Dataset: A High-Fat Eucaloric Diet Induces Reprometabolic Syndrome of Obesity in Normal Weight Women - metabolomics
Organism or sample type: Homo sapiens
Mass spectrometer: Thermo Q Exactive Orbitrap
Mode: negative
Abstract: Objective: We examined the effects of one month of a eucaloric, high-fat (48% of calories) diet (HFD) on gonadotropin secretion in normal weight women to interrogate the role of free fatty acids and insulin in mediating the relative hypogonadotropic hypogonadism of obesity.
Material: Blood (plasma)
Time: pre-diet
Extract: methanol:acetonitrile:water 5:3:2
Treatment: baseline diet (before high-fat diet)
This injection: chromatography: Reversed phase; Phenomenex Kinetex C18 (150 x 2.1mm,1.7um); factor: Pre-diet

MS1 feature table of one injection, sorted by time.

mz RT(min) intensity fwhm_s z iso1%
204.970 1.42 9.3e4 3 - -
198.965 1.42 7.3e4 4 - -
163.967 1.42 6.5e4 4 - -
144.974 1.42 5.3e4 3 - -
150.961 1.42 5.0e4 3 - -
296.920 1.42 4.8e4 3 - -
224.942 1.42 3.9e4 3 - -
182.988 1.42 3.7e4 4 - -
208.921 1.42 3.5e4 3 - -
308.933 1.42 2.4e4 3 - -
290.915 1.42 1.9e4 2 - -
322.894 1.42 1.5e4 3 - -
390.883 1.42 1.5e4 2 - -
262.920 1.42 1.4e4 2 - -
242.942 1.42 1.2e4 3 - -
185.949 1.42 1.2e4 2 - -
206.897 1.42 7.0e4 3 - -
252.938 1.42 3.7e4 3 - -
230.947 1.42 2.2e4 2 - -
176.983 1.43 3.6e5 7 1 3
258.943 1.43 2.2e5 3 - -
102.955 1.43 1.3e5 3 - -
230.955 1.43 1.1e5 3 - -
324.915 1.43 9.4e4 2 - -
244.971 1.43 8.2e4 5 - -
272.958 1.43 6.9e4 3 - -
104.952 1.43 3.8e4 4 - -
274.886 1.43 3.6e4 3 - -
330.915 1.43 3.0e4 3 - -
398.903 1.43 2.5e4 3 - -
276.909 1.43 2.3e4 2 - -
406.918 1.43 2.1e4 2 - -
164.956 1.43 2.1e4 4 - -
364.907 1.43 1.9e4 2 - -
157.051 1.43 1.8e4 4 - -
246.890 1.43 1.8e4 3 - -
322.949 1.43 1.6e4 4 - -
286.938 1.44 3.9e5 3 1 6
302.969 1.44 3.1e5 5 - -
288.953 1.44 3.0e5 3 - -
354.925 1.44 2.8e5 3 - -
220.965 1.44 2.6e5 4 - -
232.965 1.44 2.4e5 4 - -
300.953 1.44 2.0e5 4 - -
326.930 1.44 1.8e5 3 - -
422.913 1.44 1.5e5 3 - -
356.941 1.44 1.3e5 3 - -
128.979 1.44 1.3e5 4 - -
394.918 1.44 1.1e5 2 - -
340.946 1.44 8.7e4 3 - -
462.906 1.44 7.5e4 2 - -
184.915 1.44 6.5e4 4 - -
384.936 1.44 6.2e4 4 - -
392.902 1.44 5.9e4 3 - -
460.890 1.44 4.7e4 2 - -
528.877 1.44 3.7e4 2 - -
126.993 1.44 3.4e4 8 - -
112.980 1.44 3.3e4 2 - -
199.069 1.44 3.2e4 16 - -
312.959 1.44 2.8e4 7 - -
298.943 1.44 2.6e4 4 - -
542.893 1.44 2.5e4 2 - -
338.930 1.44 2.4e4 3 - -
474.905 1.44 2.2e4 2 - -
238.932 1.44 2.1e4 2 - -
342.873 1.44 2.1e4 3 - -
320.925 1.44 2.0e4 2 - -
266.953 1.44 1.9e4 4 - -
93.990 1.44 1.8e4 4 - -
177.982 1.44 1.6e4 7 - -
466.890 1.44 1.6e4 2 - -
83.000 1.44 1.4e4 42 - -
368.941 1.45 2.1e5 4 - -
436.928 1.45 1.4e5 4 - -
370.957 1.45 1.3e5 4 - -
218.963 1.45 9.1e4 38 - -
490.900 1.45 8.0e4 3 - -
438.944 1.45 5.8e4 3 - -
408.933 1.45 5.5e4 4 - -
424.929 1.45 3.9e4 3 - -
530.893 1.45 3.7e4 2 - -
558.888 1.45 3.4e4 3 - -
129.975 1.45 3.0e4 5 - -
140.979 1.45 2.0e4 5 - -
234.981 1.45 2.5e5 5 - -
476.921 1.45 5.2e4 3 - -
126.994 1.45 4.8e4 8 - -
229.019 1.45 4.2e4 2 - -
612.895 1.45 2.6e4 3 - -
504.916 1.46 9.6e4 3 - -
544.908 1.46 3.8e4 3 - -
452.923 1.46 3.2e4 3 - -
602.914 1.46 1.6e4 2 - -
316.948 1.46 1.9e5 5 - -
398.951 1.46 1.4e5 5 - -
466.939 1.46 7.7e4 4 - -
452.960 1.46 7.7e4 4 - -
572.904 1.46 5.9e4 3 - -
171.002 1.46 5.5e4 10 - -
640.891 1.46 4.4e4 3 - -
422.949 1.46 3.9e4 3 - -
534.926 1.46 3.7e4 3 - -
490.936 1.46 3.6e4 4 - -
708.879 1.46 2.9e4 2 - -
626.912 1.46 2.6e4 3 - -
394.962 1.46 2.4e4 4 - -
181.976 1.46 2.1e4 4 - -
624.896 1.46 1.6e4 2 - -
678.867 1.46 1.5e4 2 - -
354.962 1.47 2.7e4 5 - -
572.939 1.47 2.3e4 3 - -
141.010 1.48 1.2e5 4 - -
450.944 1.48 1.1e5 4 - -
314.969 1.48 1.0e5 5 - -
600.935 1.48 8.2e4 3 - -
586.919 1.48 7.1e4 3 - -
654.907 1.48 5.6e4 3 - -
558.924 1.48 3.5e4 3 - -
616.930 1.48 3.3e4 3 - -
400.946 1.48 1.9e4 3 - -
562.993 1.48 1.8e4 3 - -
180.972 1.48 4.4e5 6 - -
330.964 1.48 4.3e5 6 1 8
166.993 1.48 3.8e5 8 - -
331.000 1.48 3.7e5 6 1 7
248.997 1.48 3.4e5 8 1 8
316.985 1.48 3.4e5 5 1 7
412.967 1.48 2.8e5 5 1 9
494.970 1.48 2.3e5 6 1 12
398.988 1.48 1.8e5 4 - -
382.957 1.48 1.8e5 4 - -
413.004 1.48 1.7e5 7 - -
576.973 1.48 1.5e5 6 - -
396.972 1.48 1.5e5 5 - -
384.972 1.48 1.4e5 4 - -
532.947 1.48 1.3e5 4 - -
464.960 1.48 1.2e5 4 - -
518.931 1.48 1.1e5 3 - -
480.954 1.48 1.1e5 4 - -
142.995 1.48 9.8e4 10 - -
478.975 1.48 9.8e4 6 - -
562.958 1.48 8.7e4 5 - -
480.991 1.48 8.4e4 5 - -
246.981 1.48 7.7e4 6 - -
466.975 1.48 7.6e4 3 - -
548.942 1.48 6.7e4 3 - -
682.938 1.48 6.5e4 4 - -
668.922 1.48 6.4e4 3 - -
328.985 1.48 6.3e4 5 - -
258.987 1.48 5.7e4 7 - -
630.945 1.48 5.3e4 4 - -
326.975 1.48 4.1e4 7 - -
736.911 1.48 4.0e4 2 - -
750.927 1.48 3.7e4 3 - -
462.950 1.48 2.7e4 3 - -
504.952 1.48 2.6e4 3 - -
818.913 1.48 2.4e4 3 - -
586.955 1.48 2.4e4 3 - -
640.927 1.48 2.1e4 2 - -
176.046 1.48 2.1e4 10 - -
158.006 1.48 2.0e4 8 - -
277.988 1.48 1.9e4 10 - -
318.943 1.48 1.6e4 3 - -
264.935 1.48 1.5e4 4 - -
263.013 1.49 3.1e5 11 - -
100.998 1.49 2.1e5 3 - -
141.010 1.49 1.8e5 4 - -
546.963 1.49 1.1e5 5 - -
614.950 1.49 7.8e4 4 - -
644.962 1.49 7.5e4 4 - -
696.954 1.49 7.1e4 4 - -
495.007 1.49 7.0e4 7 - -
764.941 1.49 5.8e4 3 - -
116.971 1.49 5.2e4 12 - -
141.008 1.49 4.5e4 3 - -
99.990 1.49 3.8e4 3 - -
476.965 1.49 3.5e4 7 - -
90.008 1.49 3.4e4 18 - -
182.012 1.49 3.3e4 10 - -
408.978 1.49 3.0e4 8 - -
832.929 1.49 3.0e4 4 - -
846.944 1.49 2.8e4 4 - -
722.895 1.49 2.6e4 2 - -
154.995 1.49 2.0e4 5 - -
87.027 1.49 1.8e4 6 - -
410.988 1.49 6.7e4 7 - -
118.968 1.49 2.0e4 8 - -
156.066 1.50 2.2e4 5 - -
628.966 1.51 7.7e4 6 - -
84.021 1.51 1.6e4 5 - -
141.029 1.51 5.4e4 9 - -
122.024 1.51 2.7e4 54 - -
142.025 1.51 2.6e4 44 - -
194.057 1.51 2.5e4 35 - -
291.024 1.51 2.1e4 3 - -
93.027 1.51 2.0e4 45 - -
113.980 1.52 1.1e5 12 - -
724.985 1.52 4.5e4 6 - -
345.016 1.52 2.8e5 8 1 10
590.989 1.52 2.8e5 7 1 17
